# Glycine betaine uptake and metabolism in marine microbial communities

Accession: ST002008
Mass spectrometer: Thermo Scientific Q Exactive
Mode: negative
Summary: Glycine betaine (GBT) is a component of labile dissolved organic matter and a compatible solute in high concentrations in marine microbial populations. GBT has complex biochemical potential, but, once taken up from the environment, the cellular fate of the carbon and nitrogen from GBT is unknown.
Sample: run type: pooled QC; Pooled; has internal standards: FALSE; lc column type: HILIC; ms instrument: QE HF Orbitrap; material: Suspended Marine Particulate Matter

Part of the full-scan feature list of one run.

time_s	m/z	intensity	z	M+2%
1163	227.907	2.3e5	-	-
1164	60.957	2.6e5	-	-
1165	134.981	1.1e5	-	-
1166	213.073	1.6e5	-	-
1166	80.011	1.6e5	-	-
1167	96.969	1.5e5	-	-
1169	133.040	2.4e5	-	-
1169	105.935	1.5e5	-	-
1169	128.034	7.9e4	-	-
1170	60.870	6.2e5	-	-
1170	190.974	1.6e5	-	-
1170	135.944	1.4e5	-	-
1172	60.978	2.5e5	-	-
1172	256.946	1.2e5	-	-
1172	248.922	1.1e5	-	-
1172	191.057	9.7e4	-	-
1175	249.970	1.4e5	-	-
1175	123.901	1.1e5	-	-
1176	286.889	1.8e5	-	-
1176	201.078	1.8e5	-	-
1177	60.967	5.8e5	-	-
1177	150.030	1.3e5	-	-
1177	205.073	1.0e5	-	-
1178	61.036	3.0e5	-	-
1178	101.034	1.6e5	-	-
1178	339.904	1.6e5	-	-
1179	60.980	4.3e5	-	-
1179	61.027	2.9e5	-	-
1180	256.911	2.3e5	-	-
1180	253.902	1.4e5	-	-
1180	304.920	1.1e5	-	-
1182	131.035	9.1e5	-	-
1182	130.040	5.8e5	-	-
1182	118.040	5.7e5	-	-
1182	133.051	4.7e5	-	-
1182	93.008	3.5e5	-	-
1182	149.046	3.2e5	-	-
1182	164.046	2.0e5	-	-
1182	120.019	1.8e5	-	-
1182	158.046	1.5e5	-	-
1182	60.973	1.5e5	-	-
1182	94.029	1.3e5	-	-
1182	96.055	1.3e5	-	-
1183	175.062	5.4e5	-	-
1183	90.009	5.4e5	-	-
1183	189.077	4.9e5	-	-
1183	121.040	3.5e5	-	-
1183	60.957	2.9e5	-	-
1183	89.013	2.4e5	-	-
1183	191.057	1.8e5	-	-
1183	165.077	1.8e5	-	-
1183	133.059	1.5e5	-	-
1183	117.019	1.5e5	-	-
1183	210.078	1.5e5	-	-
1183	188.057	1.4e5	-	-
1183	135.055	1.3e5	-	-
1183	119.060	1.1e5	-	-
1184	112.998	1.5e5	-	-
1184	123.901	1.4e5	-	-
1186	129.091	1.4e5	-	-
1186	127.050	1.1e5	-	-
1187	227.909	2.3e5	-	-
1187	84.008	2.3e5	-	-
1187	165.019	1.0e5	-	-
1188	60.870	6.7e5	-	-
1189	61.027	2.8e5	-	-
1190	191.093	1.4e5	-	-
1193	159.067	7.1e5	-	-
1193	108.019	5.1e5	-	-
1193	162.066	4.4e5	-	-
1193	116.024	3.7e5	-	-
1193	76.987	2.6e5	-	-
1193	184.062	1.8e5	-	-
1193	160.062	1.7e5	-	-
1193	110.043	1.6e5	-	-
1193	123.019	1.5e5	-	-
1193	179.057	1.4e5	-	-
1193	228.089	1.3e5	-	-
1195	61.017	7.5e5	-	-
1195	148.961	4.0e5	-	-
1195	61.027	2.0e5	-	-
1195	138.030	1.5e5	-	-
1197	60.957	2.9e5	-	-
1197	60.981	6.4e5	-	-
1197	60.870	6.3e5	-	-
1198	265.910	1.9e5	-	-
1199	88.003	1.9e5	-	-
1200	61.114	8.0e5	-	-
1202	238.948	2.6e5	-	-
1203	129.029	1.0e5	-	-
1204	161.082	1.9e5	-	-
1204	203.093	1.9e5	-	-
1204	176.046	1.1e5	-	-
1204	162.959	1.0e5	-	-
1205	130.040	8.6e5	-	-
1205	157.051	8.5e5	-	-
1205	118.040	8.0e5	-	-
1205	90.009	7.6e5	-	-
1205	133.051	7.5e5	-	-
1205	171.067	7.4e5	-	-
1205	175.062	6.2e5	-	-
1205	159.067	6.1e5	-	-
1205	162.066	5.6e5	-	-
1205	93.008	5.0e5	-	-
1205	149.046	4.9e5	-	-
1205	108.019	4.7e5	-	-
1205	121.040	4.4e5	-	-
1205	147.067	4.4e5	-	-
1205	187.062	4.4e5	-	-
1205	177.077	4.2e5	-	-
1205	172.062	3.5e5	-	-
1205	160.051	3.4e5	-	-
1205	173.046	3.4e5	-	-
1205	198.078	3.3e5	-	-
1205	202.073	3.2e5	-	-
1205	144.056	3.2e5	-	-
1205	133.040	3.1e5	-	-
1205	150.030	2.8e5	-	-
1205	174.067	2.5e5	-	-
1205	205.073	2.4e5	-	-
1205	139.050	2.3e5	-	-
1205	204.089	2.3e5	-	-
1205	225.089	2.0e5	-	-
1205	178.061	1.8e5	-	-
1205	120.019	1.7e5	-	-
1205	191.093	1.7e5	-	-
1205	138.030	1.6e5	-	-
1205	158.046	1.5e5	-	-
1205	210.078	1.5e5	-	-
1205	164.082	1.4e5	-	-
1205	100.003	1.3e5	-	-
1205	143.035	1.2e5	-	-
1206	146.071	3.3e5	-	-
1206	184.062	2.3e5	-	-
1207	214.080	1.9e5	-	-
1207	157.012	8.4e4	-	-
1208	112.998	1.3e5	-	-
1208	286.888	1.3e5	-	-
1208	89.023	1.2e5	-	-
1208	165.019	1.2e5	-	-
1209	222.914	1.5e5	-	-
1210	101.023	1.2e5	-	-
1211	60.975	1.6e5	-	-
1212	61.004	3.0e5	-	-
1212	61.004	2.1e5	-	-
1212	339.904	1.3e5	-	-
1212	61.010	1.3e5	-	-
1212	248.922	1.2e5	-	-
1213	156.942	2.8e5	-	-
1213	214.933	1.3e5	-	-
1214	61.002	5.3e5	-	-
1214	185.082	1.5e5	-	-
1214	249.970	1.4e5	-	-
1215	81.045	9.5e5	-	-
1215	111.055	9.4e5	-	-
1215	105.045	9.3e5	-	-
1215	120.056	9.3e5	-	-
1215	150.066	9.2e5	-	-
1215	98.024	9.0e5	-	-
1215	97.039	8.1e5	-	-
1215	110.035	7.9e5	-	-
1215	123.055	7.8e5	-	-
1215	175.062	7.7e5	-	-
1215	162.066	7.3e5	-	-
1215	69.008	7.2e5	-	-
1215	93.008	7.1e5	-	-
1215	76.987	7.1e5	-	-
1215	125.034	7.0e5	-	-
1215	99.019	6.8e5	-	-
1215	118.040	6.7e5	-	-
1215	121.040	6.6e5	-	-
1215	90.009	6.4e5	-	-
1215	138.066	6.3e5	-	-
1215	111.019	6.2e5	-	-
1215	137.035	5.9e5	-	-
1215	189.077	5.7e5	-	-
1215	149.046	5.7e5	-	-
1215	96.008	5.5e5	-	-
1215	152.046	5.4e5	-	-
1215	94.003	5.4e5	-	-
1215	76.003	5.1e5	-	-
1215	140.045	4.9e5	-	-
1215	161.046	4.9e5	-	-
1215	187.062	4.9e5	-	-
1215	177.077	4.8e5	-	-
1215	147.067	4.7e5	-	-
1215	113.034	4.2e5	-	-
1215	116.024	4.2e5	-	-
1215	166.061	3.8e5	-	-
1215	191.057	3.5e5	-	-
1215	127.050	3.3e5	-	-
1215	84.019	3.3e5	-	-
1215	173.082	3.3e5	-	-
1215	123.019	3.1e5	-	-
1215	94.029	3.1e5	-	-
1215	104.024	3.0e5	-	-
1215	216.089	3.0e5	-	-
1215	138.030	3.0e5	-	-
1215	120.019	3.0e5	-	-
1215	178.061	2.7e5	-	-
1215	139.050	2.7e5	-	-
1215	179.057	2.7e5	-	-
1215	135.030	2.6e5	-	-
1215	147.030	2.6e5	-	-
1215	108.055	2.6e5	-	-
1215	117.019	2.6e5	-	-
1215	134.071	2.6e5	-	-
1215	193.072	2.4e5	-	-
1215	100.003	2.3e5	-	-
1215	188.057	2.3e5	-	-
1215	72.992	2.2e5	-	-
1215	129.029	2.2e5	-	-
1215	135.055	2.1e5	-	-
1215	96.055	1.9e5	-	-
1215	112.039	1.9e5	-	-
1215	98.035	1.9e5	-	-
1215	151.050	1.8e5	-	-
1215	137.046	1.6e5	-	-
1215	225.089	1.5e5	-	-
1215	162.078	1.5e5	-	-
1215	89.013	1.5e5	-	-
1215	154.061	1.4e5	-	-
1215	200.094	1.4e5	-	-
1215	151.062	1.3e5	-	-
1215	164.082	1.0e5	-	-
1217	61.016	6.1e5	-	-
1218	134.981	1.0e5	-	-
1218	133.984	1.0e5	-	-
1219	227.905	2.0e5	-	-
1219	116.933	8.9e4	-	-
1220	60.870	7.4e5	-	-
1221	60.957	2.4e5	-	-
1221	61.004	1.9e5	-	-
1221	102.055	1.0e5	-	-
1221	239.105	7.4e4	-	-
1222	108.019	6.5e5	-	-
1222	165.077	1.6e5	-	-
1222	108.055	1.5e5	-	-
1227	94.992	2.8e5	-	-
1227	61.027	2.6e5	-	-
1227	61.036	2.4e5	-	-
1227	244.903	1.6e5	-	-
1227	256.946	1.4e5	-	-
1227	190.974	1.3e5	-	-
1227	134.981	1.1e5	-	-
1227	346.877	9.9e4	-	-
1228	123.019	1.9e5	-	-
1228	127.050	1.4e5	-	-
1228	61.037	1.2e5	-	-
1228	135.066	1.1e5	-	-
1229	60.957	3.0e5	-	-
1229	61.010	1.8e5	-	-
1229	201.078	1.7e5	-	-
1229	203.928	1.5e5	-	-
1230	135.944	1.2e5	-	-
1231	206.952	2.2e5	-	-
1232	214.080	1.3e5	-	-
1233	245.914	1.4e5	-	-
1234	164.082	1.5e5	-	-
1234	85.028	1.5e5	-	-
1234	214.933	1.3e5	-	-
1234	165.077	1.2e5	-	-
1235	66.008	8.6e5	-	-
1235	61.027	2.9e5	-	-
1235	76.003	1.8e5	-	-
1235	100.003	1.6e5	-	-
1235	88.003	1.5e5	-	-
1235	165.018	1.1e5	-	-
1236	101.023	1.6e5	-	-
1237	69.008	3.1e5	-	-
1237	60.957	2.2e5	-	-
1237	94.003	1.7e5	-	-
1237	188.057	1.3e5	-	-
1237	80.010	1.3e5	-	-
1237	191.057	1.3e5	-	-
1238	253.903	1.4e5	-	-
1238	89.023	1.3e5	-	-
1238	236.915	1.2e5	-	-
1239	61.002	4.9e5	-	-
1239	89.013	1.9e5	-	-
1239	265.910	1.8e5	-	-
1239	191.093	1.3e5	-	-
1240	60.870	7.3e5	-	-
1240	232.924	1.1e5	-	-
1241	114.935	1.6e5	-	-
1241	248.922	1.6e5	-	-
1241	105.935	1.2e5	-	-
1241	133.984	9.7e4	-	-
1242	211.917	9.0e4	-	-
1243	116.933	7.9e4	-	-
1244	134.035	9.4e5	-	-
1244	82.040	8.9e5	-	-
1244	107.024	8.4e5	-	-
1244	95.024	8.3e5	-	-
1244	150.066	7.7e5	-	-
1244	110.035	7.1e5	-	-
1244	159.067	6.7e5	-	-
1244	175.062	6.3e5	-	-
1244	108.019	6.1e5	-	-
1244	133.051	5.5e5	-	-
1244	171.067	5.0e5	-	-
1244	99.019	5.0e5	-	-
1244	107.043	4.8e5	-	-
1244	111.055	4.7e5	-	-
1244	138.066	4.7e5	-	-
1244	97.039	4.5e5	-	-
1244	125.034	4.3e5	-	-
1244	93.008	4.2e5	-	-
1244	111.019	4.2e5	-	-
1244	177.077	3.9e5	-	-
1244	152.046	3.3e5	-	-
1244	140.045	3.3e5	-	-
1244	173.082	3.1e5	-	-
1244	94.029	3.1e5	-	-
1244	179.057	2.1e5	-	-
1244	165.077	1.7e5	-	-
1244	193.072	1.6e5	-	-
1244	112.998	1.5e5	-	-
1244	117.019	1.4e5	-	-
1245	65.997	4.9e5	-	-
1245	72.992	1.8e5	-	-
1245	203.928	1.5e5	-	-
1245	112.039	1.3e5	-	-
1246	286.888	1.3e5	-	-
1246	115.039	1.9e5	-	-
1246	214.933	1.1e5	-	-
1247	157.011	1.1e5	-	-
1247	245.914	1.1e5	-	-
1248	101.023	1.6e5	-	-
1249	172.976	2.5e5	-	-
1251	89.013	1.4e5	-	-
1252	203.928	8.1e4	-	-
1254	174.066	1.7e5	-	-
1254	188.057	1.3e5	-	-
1255	228.089	1.6e5	-	-
1255	107.037	1.4e5	-	-
1255	158.046	1.3e5	-	-
1257	60.978	2.1e5	-	-
1257	249.970	1.4e5	-	-
1257	112.998	1.4e5	-	-
1258	108.055	1.1e5	-	-
1259	214.933	1.2e5	-	-
1261	188.954	2.0e5	-	-
1261	135.055	1.8e5	-	-
1261	69.008	1.5e5	-	-
1261	244.903	1.2e5	-	-
1261	180.077	8.9e4	-	-
1262	61.998	1.8e5	-	-
1262	253.903	1.6e5	-	-
1262	150.030	1.6e5	-	-
1262	98.035	1.5e5	-	-
1262	286.889	1.4e5	-	-
1263	60.983	9.4e5	-	-
1263	227.908	1.8e5	-	-
1263	203.093	1.7e5	-	-
1263	178.061	1.7e5	-	-
1263	120.019	1.7e5	-	-
1263	164.082	1.4e5	-	-
1263	119.060	1.0e5	-	-
1263	256.911	2.2e5	-	-
1263	96.056	1.8e5	-	-
1263	248.922	1.3e5	-	-
1265	272.924	1.8e5	-	-
1265	102.055	7.7e4	-	-
1267	232.924	9.3e4	-	-
1268	227.904	2.0e5	-	-
1268	105.935	9.6e4	-	-
1268	166.053	9.6e4	-	-
1269	165.019	1.4e5	-	-
1269	162.959	9.5e4	-	-
1269	135.067	7.7e4	-	-
1270	61.004	2.3e5	-	-
1271	121.051	8.2e5	-	-
1271	130.040	6.3e5	-	-
1271	186.078	3.8e5	-	-
1271	216.089	2.2e5	-	-
1271	214.080	2.0e5	-	-
1271	184.062	1.9e5	-	-
1271	201.077	1.8e5	-	-
1271	133.059	1.8e5	-	-
1271	174.067	1.7e5	-	-
1271	228.089	1.7e5	-	-
1271	188.057	1.3e5	-	-
1271	88.003	1.3e5	-	-
1271	134.071	1.2e5	-	-
1271	151.050	1.2e5	-	-
1271	176.082	1.1e5	-	-
1272	133.984	1.0e5	-	-
1273	61.016	9.2e5	-	-
1273	265.910	2.0e5	-	-
1273	161.082	1.3e5	-	-
1273	176.057	9.7e4	-	-
1273	129.030	9.3e4	-	-
1274	112.984	8.7e4	-	-
1275	132.983	3.9e5	-	-
1276	60.870	6.4e5	-	-
1276	227.908	1.6e5	-	-
1277	61.000	9.4e5	-	-
1277	76.987	1.2e5	-	-
1277	222.929	8.6e4	-	-
